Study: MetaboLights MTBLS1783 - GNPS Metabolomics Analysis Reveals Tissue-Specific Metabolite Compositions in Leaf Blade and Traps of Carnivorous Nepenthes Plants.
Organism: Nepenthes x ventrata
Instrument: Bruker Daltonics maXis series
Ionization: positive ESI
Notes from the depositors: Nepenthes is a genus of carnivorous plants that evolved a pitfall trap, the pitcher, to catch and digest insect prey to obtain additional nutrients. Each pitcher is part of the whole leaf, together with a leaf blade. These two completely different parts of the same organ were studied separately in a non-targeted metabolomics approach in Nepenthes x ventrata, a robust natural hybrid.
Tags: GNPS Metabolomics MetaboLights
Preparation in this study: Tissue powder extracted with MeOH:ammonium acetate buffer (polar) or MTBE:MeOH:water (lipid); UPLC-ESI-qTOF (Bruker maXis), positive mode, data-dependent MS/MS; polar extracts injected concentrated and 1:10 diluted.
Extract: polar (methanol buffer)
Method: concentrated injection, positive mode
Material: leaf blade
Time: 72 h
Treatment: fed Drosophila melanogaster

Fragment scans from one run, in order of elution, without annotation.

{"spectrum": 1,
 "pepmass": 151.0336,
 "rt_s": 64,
 "peaks": [[105.003, 1000], [128.019, 905], [110.008, 884], [123.013, 835], [146.030, 767], [118.034, 708], [86.993, 470], [100.025, 436], [68.982, 375], [82.014, 307], [69.984, 140], [96.987, 138], [147.031, 131], [101.025, 122], [119.040, 117], [66.020, 114], [106.006, 99], [130.017, 96], [148.026, 90], [124.015, 90], [111.008, 83], [129.022, 74], [87.994, 62], [67.020, 62], [84.012, 61], [125.015, 49], [63.930, 47], [120.036, 45]]}

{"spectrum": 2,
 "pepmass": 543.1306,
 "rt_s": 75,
 "peaks": [[543.134, 1000], [90.979, 60], [381.078, 54], [471.686, 29], [322.865, 27], [377.900, 25], [122.928, 22], [372.875, 22], [206.894, 22], [126.972, 21], [320.869, 21], [189.942, 20], [408.911, 20], [305.904, 19], [390.922, 19], [238.903, 18], [236.905, 18], [272.939, 17], [106.950, 15], [226.958, 15], [423.088, 14], [292.942, 14], [322.981, 14], [438.860, 13], [120.966, 12], [340.932, 12], [391.053, 12], [473.027, 12]]}

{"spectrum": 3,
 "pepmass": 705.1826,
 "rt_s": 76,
 "peaks": [[705.186, 1000], [543.135, 319], [122.926, 174], [419.031, 111], [236.906, 106], [180.987, 102], [570.839, 101], [204.915, 91], [352.852, 91], [363.060, 87], [400.948, 86], [237.944, 84], [404.082, 82], [272.906, 81], [214.950, 77], [473.082, 77], [110.976, 76], [332.948, 76], [294.974, 74], [555.031, 70], [528.156, 69], [498.905, 67], [569.928, 67], [586.868, 67], [191.914, 65], [569.877, 65], [285.018, 64], [485.898, 64]]}

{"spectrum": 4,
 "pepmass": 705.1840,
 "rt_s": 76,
 "peaks": [[705.187, 1000], [543.129, 328], [365.107, 257], [258.896, 173], [122.924, 155], [212.964, 153], [544.126, 150], [244.927, 121], [139.928, 112], [248.961, 109], [276.974, 109], [555.010, 98], [218.932, 96], [106.948, 91], [274.874, 91], [337.960, 91], [360.997, 87], [364.925, 87], [416.922, 87], [349.924, 84], [502.829, 84], [290.881, 82], [342.856, 82], [345.033, 82], [348.927, 82], [509.055, 82], [573.776, 82], [283.959, 80]]}

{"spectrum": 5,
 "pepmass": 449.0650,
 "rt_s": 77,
 "peaks": [[365.106, 1000], [381.078, 914], [403.063, 327], [366.109, 207], [313.048, 163], [106.949, 145], [180.976, 138], [226.984, 136], [295.005, 134], [367.121, 121], [94.930, 105], [365.024, 105], [383.081, 103], [449.059, 101], [403.103, 94], [90.978, 92], [244.921, 92], [318.895, 92], [312.978, 88], [185.982, 86], [229.997, 86], [196.970, 83], [242.928, 79], [421.061, 77], [204.057, 75], [232.981, 75], [313.939, 73], [203.058, 70]]}

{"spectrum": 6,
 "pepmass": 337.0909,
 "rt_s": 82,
 "peaks": [[120.990, 1000], [181.010, 872], [104.991, 795], [113.009, 680], [155.018, 654], [178.933, 628], [62.981, 564], [115.026, 564], [142.958, 551], [196.039, 538], [250.047, 538], [162.956, 513], [200.993, 500], [203.043, 487], [221.034, 474], [101.008, 461], [186.982, 461], [321.074, 461], [260.900, 449], [144.971, 423], [199.990, 410], [114.007, 397], [209.011, 385], [94.998, 359], [112.893, 359], [119.020, 346], [219.030, 333], [236.969, 320]]}

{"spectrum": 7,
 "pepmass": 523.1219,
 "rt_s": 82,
 "peaks": [[181.008, 1000], [365.105, 617], [203.051, 307], [162.997, 113], [241.016, 94], [120.987, 94], [104.992, 90], [366.105, 69], [253.019, 69], [254.015, 67], [178.996, 60], [185.041, 55], [523.123, 51], [361.058, 49], [132.985, 46]]}

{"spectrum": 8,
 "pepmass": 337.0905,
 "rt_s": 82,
 "peaks": [[181.010, 1000], [104.995, 687], [119.019, 657], [145.007, 657], [217.020, 485], [335.174, 434], [101.008, 394], [155.018, 394], [279.054, 364], [309.062, 364], [319.976, 364], [139.024, 354], [203.038, 354], [219.027, 354], [107.961, 343], [149.030, 343], [291.092, 343], [335.150, 343], [132.990, 334], [84.053, 313], [182.997, 313], [159.015, 283], [175.059, 283], [171.008, 273], [273.043, 263], [62.994, 253], [97.027, 253], [209.139, 242]]}

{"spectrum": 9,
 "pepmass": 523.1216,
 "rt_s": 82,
 "peaks": [[181.008, 1000], [365.105, 605], [203.054, 228], [162.997, 196], [366.105, 91], [104.992, 82], [273.079, 75], [523.123, 68], [301.037, 66], [178.994, 65], [120.986, 59], [351.122, 50], [355.114, 49], [185.042, 48], [132.989, 47], [192.995, 45], [521.105, 44], [152.024, 41], [241.018, 41]]}

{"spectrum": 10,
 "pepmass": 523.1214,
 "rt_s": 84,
 "peaks": [[365.107, 1000], [181.007, 905], [273.085, 233], [366.108, 157], [264.076, 136], [178.990, 132], [132.989, 126], [523.117, 123], [272.064, 119], [245.048, 112], [301.034, 110], [203.055, 108], [104.991, 99], [120.987, 99], [145.043, 90], [155.014, 78], [346.064, 75], [361.054, 75], [367.111, 75], [162.999, 73], [179.032, 71], [292.951, 70], [200.045, 69], [205.054, 67], [321.081, 67], [354.103, 66], [182.911, 65], [355.108, 65]]}

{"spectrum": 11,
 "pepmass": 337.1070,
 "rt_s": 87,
 "peaks": [[337.110, 1000], [113.010, 113], [218.016, 111], [182.031, 89], [112.895, 81], [142.010, 81], [168.040, 74], [257.056, 74], [101.006, 72], [102.012, 71], [143.017, 62], [217.020, 59], [235.029, 59], [224.093, 56], [313.009, 56], [127.033, 54], [158.962, 54], [187.942, 54], [275.066, 53], [128.026, 51], [141.996, 51], [240.038, 51], [127.001, 50], [149.028, 50], [219.036, 50], [204.054, 47], [119.020, 45], [133.076, 45]]}

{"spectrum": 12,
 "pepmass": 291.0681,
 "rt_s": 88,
 "peaks": [[291.071, 1000], [143.020, 184], [170.036, 160], [94.996, 156], [204.033, 140], [124.034, 125], [84.043, 121], [161.032, 121], [201.065, 119], [128.934, 114], [167.020, 114], [101.007, 110], [158.942, 106], [246.053, 104], [97.029, 99], [127.051, 95], [102.008, 91], [123.002, 89], [245.014, 89], [103.006, 86], [113.009, 86], [193.048, 86], [198.977, 86], [115.033, 82], [119.020, 80], [215.099, 80], [82.998, 78], [94.930, 78]]}

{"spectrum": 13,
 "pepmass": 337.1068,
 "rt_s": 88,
 "peaks": [[337.110, 1000], [219.033, 116], [217.019, 99], [84.986, 93], [279.054, 93], [181.008, 89], [101.006, 84], [303.954, 80], [268.036, 69], [218.017, 65], [161.061, 63], [83.000, 59], [171.015, 57], [173.002, 56], [113.001, 55], [128.987, 55], [249.056, 55], [104.110, 53], [119.018, 53], [84.046, 52], [295.047, 52], [135.024, 50], [175.117, 50], [221.052, 50], [116.984, 49], [247.024, 48], [117.119, 46], [232.040, 46]]}

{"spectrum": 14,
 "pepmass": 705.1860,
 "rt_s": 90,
 "peaks": [[705.185, 1000], [275.058, 226], [545.161, 226], [245.050, 214], [293.073, 204], [365.095, 190], [543.137, 124], [545.135, 112], [256.002, 107], [410.071, 104], [380.985, 102], [407.110, 102], [347.008, 97], [364.887, 95], [425.113, 95], [335.082, 90], [278.966, 88], [471.120, 88], [305.070, 86], [215.925, 83], [256.986, 83], [283.031, 83], [96.925, 78], [301.039, 78], [456.945, 76], [546.127, 76], [280.966, 71], [301.000, 71]]}

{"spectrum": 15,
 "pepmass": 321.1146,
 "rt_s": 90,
 "peaks": [[321.114, 1000], [160.096, 185], [125.019, 181], [159.026, 139], [84.029, 118], [85.029, 109], [158.999, 109], [256.096, 107], [124.003, 104], [145.049, 104], [96.923, 102], [231.034, 100], [187.045, 97], [98.973, 90], [57.035, 86], [246.064, 86], [111.009, 83], [219.036, 74], [102.037, 72], [104.985, 72], [192.085, 72], [69.034, 69], [304.135, 69], [138.968, 67], [203.053, 65], [231.094, 65], [191.996, 62], [130.047, 56]]}

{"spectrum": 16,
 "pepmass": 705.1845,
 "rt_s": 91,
 "peaks": [[705.188, 1000], [543.133, 422], [365.104, 285], [245.054, 210], [545.156, 121], [364.879, 108], [364.767, 104], [262.885, 95], [366.102, 93], [326.912, 88], [299.062, 86], [399.005, 82], [553.309, 79], [443.047, 77], [463.088, 77], [459.049, 75], [703.191, 75], [258.057, 73], [633.159, 73], [164.925, 71], [618.063, 71], [380.077, 68], [319.983, 66], [526.119, 66], [202.953, 64], [204.039, 64], [233.052, 60], [278.950, 60]]}

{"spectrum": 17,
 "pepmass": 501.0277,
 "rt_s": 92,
 "peaks": [[365.106, 1000], [203.053, 424], [158.922, 348], [381.080, 281], [159.014, 169], [143.019, 142], [239.038, 128], [245.054, 118], [185.032, 115], [219.032, 95], [231.037, 93], [366.104, 87], [246.049, 82], [140.025, 78], [204.057, 78], [179.020, 76], [171.010, 73], [367.105, 73], [499.148, 73], [187.046, 72], [463.092, 70], [366.126, 69], [321.073, 67], [210.923, 63], [133.037, 60], [223.916, 60], [134.080, 58], [160.911, 58]]}

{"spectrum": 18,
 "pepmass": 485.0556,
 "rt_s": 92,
 "peaks": [[365.103, 1000], [203.051, 346], [367.114, 110], [186.041, 93], [366.097, 93], [261.058, 87], [185.045, 82], [110.972, 81], [137.069, 79], [379.004, 76], [124.938, 72], [181.002, 72], [209.938, 72], [176.999, 70], [178.055, 62], [229.971, 58], [251.991, 57], [349.103, 55], [406.855, 55], [233.791, 48], [160.969, 46], [256.890, 46], [268.050, 45], [289.090, 43], [275.057, 41]]}

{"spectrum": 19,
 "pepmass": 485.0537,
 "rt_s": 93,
 "peaks": [[365.106, 1000], [203.052, 231], [185.039, 116], [485.049, 101], [366.103, 89], [221.051, 78], [144.068, 68], [288.952, 66], [148.062, 63], [165.013, 63], [367.106, 63], [204.053, 59], [256.882, 59], [130.051, 56], [160.095, 56], [194.973, 54], [183.996, 53], [164.920, 50], [245.057, 50], [350.935, 50], [226.011, 47], [127.024, 45], [203.085, 44], [261.059, 44], [338.112, 44], [347.082, 44]]}

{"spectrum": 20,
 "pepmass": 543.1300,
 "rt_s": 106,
 "peaks": [[543.134, 1000], [199.975, 145], [245.055, 126], [382.023, 122], [83.057, 109], [381.085, 103], [306.000, 88], [219.966, 81], [290.056, 79], [135.053, 70], [227.974, 70], [384.017, 68], [157.963, 66], [365.004, 66], [101.976, 60], [229.987, 60], [169.966, 49], [382.083, 43]]}

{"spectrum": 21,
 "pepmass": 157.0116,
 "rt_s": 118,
 "peaks": [[68.997, 1000], [111.009, 780], [70.001, 169], [129.017, 125], [139.004, 116], [140.000, 108], [92.958, 101], [67.019, 92], [108.961, 79], [70.957, 77], [55.018, 46]]}

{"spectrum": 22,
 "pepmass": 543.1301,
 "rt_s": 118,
 "peaks": [[543.131, 1000], [380.019, 107], [186.973, 97], [382.025, 93], [155.954, 91], [215.968, 91], [101.973, 80], [127.036, 78], [201.955, 78], [303.090, 78], [126.056, 76], [156.958, 76], [185.040, 70], [173.961, 68], [116.957, 64], [364.011, 62], [207.068, 60], [246.056, 60], [470.893, 60], [212.244, 56], [276.993, 56], [383.023, 56], [262.997, 51], [540.713, 41]]}

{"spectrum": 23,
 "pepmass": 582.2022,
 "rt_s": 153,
 "peaks": [[385.114, 1000], [161.059, 424], [193.082, 407], [204.869, 180], [386.121, 167], [307.076, 164], [163.040, 156], [292.151, 156], [261.079, 126], [278.072, 120], [228.041, 109], [251.095, 109], [235.098, 104], [293.101, 104], [99.041, 101], [397.085, 101], [167.072, 98], [212.924, 98], [133.072, 93], [263.095, 93], [215.079, 90], [424.753, 87], [155.071, 85], [266.074, 85], [132.048, 76], [290.068, 76], [205.086, 74], [275.091, 74]]}

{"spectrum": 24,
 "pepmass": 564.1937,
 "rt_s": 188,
 "peaks": [[337.091, 1000], [275.089, 501], [385.112, 459], [257.083, 239], [319.079, 236], [219.064, 231], [193.085, 213], [187.042, 210], [386.110, 202], [245.079, 168], [180.082, 160], [229.085, 157], [204.039, 152], [146.038, 136], [261.076, 136], [291.076, 134], [161.058, 121], [181.092, 118], [260.071, 118], [169.083, 115], [231.070, 113], [230.058, 108], [247.066, 108], [564.198, 108], [365.010, 105], [387.116, 105], [189.056, 100], [231.023, 100]]}

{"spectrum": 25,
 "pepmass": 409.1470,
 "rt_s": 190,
 "peaks": [[166.071, 1000], [114.053, 285], [409.147, 245], [217.051, 112], [85.025, 84], [218.066, 82], [180.029, 78], [214.058, 78], [111.035, 76], [240.089, 76], [244.982, 76], [187.019, 70], [242.058, 70], [244.089, 68], [169.049, 65], [347.031, 59], [310.000, 51]]}

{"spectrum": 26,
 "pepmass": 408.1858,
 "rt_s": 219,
 "peaks": [[167.072, 1000], [168.073, 209], [103.055, 173], [87.043, 128], [211.095, 128], [111.008, 125], [212.099, 112], [58.911, 107], [219.061, 105], [206.978, 99], [109.029, 97], [193.086, 92], [179.068, 89], [85.030, 84], [99.043, 84], [344.154, 84], [127.037, 82], [262.983, 82], [283.037, 77], [183.091, 61], [147.044, 54]]}

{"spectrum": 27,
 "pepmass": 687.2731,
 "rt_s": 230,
 "peaks": [[205.096, 1000], [188.071, 667], [206.105, 166], [188.102, 127], [85.034, 112], [190.077, 92], [130.062, 89], [189.072, 89], [132.082, 71], [159.090, 65], [540.079, 65], [205.867, 60], [190.100, 56], [178.052, 54], [137.069, 52], [205.137, 48]]}

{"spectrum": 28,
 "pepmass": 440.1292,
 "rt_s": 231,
 "peaks": [[150.054, 1000], [288.084, 210], [123.045, 185], [201.048, 124], [94.062, 113], [73.027, 99], [296.085, 95], [153.018, 93], [281.083, 91], [165.055, 86], [81.032, 84], [99.045, 84], [135.048, 84], [304.071, 82], [271.081, 79], [251.060, 71], [125.051, 64], [385.090, 64], [292.090, 55], [203.996, 53], [150.016, 49]]}

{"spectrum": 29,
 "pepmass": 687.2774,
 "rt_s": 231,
 "peaks": [[205.097, 1000], [188.070, 729], [189.074, 242], [206.100, 132], [146.060, 86], [447.069, 68], [197.083, 49], [188.108, 48], [194.116, 41]]}

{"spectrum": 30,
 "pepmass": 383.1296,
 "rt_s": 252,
 "peaks": [[383.131, 1000], [367.120, 116], [121.029, 107], [162.070, 105], [207.224, 103], [223.133, 94], [144.081, 85], [181.049, 79], [324.064, 79], [281.060, 76], [340.980, 72], [184.088, 68], [322.005, 68], [176.002, 63], [193.086, 63], [312.990, 61], [229.059, 59], [290.060, 59], [142.861, 57], [193.010, 57], [259.053, 57], [282.106, 52], [185.111, 50], [323.140, 48]]}
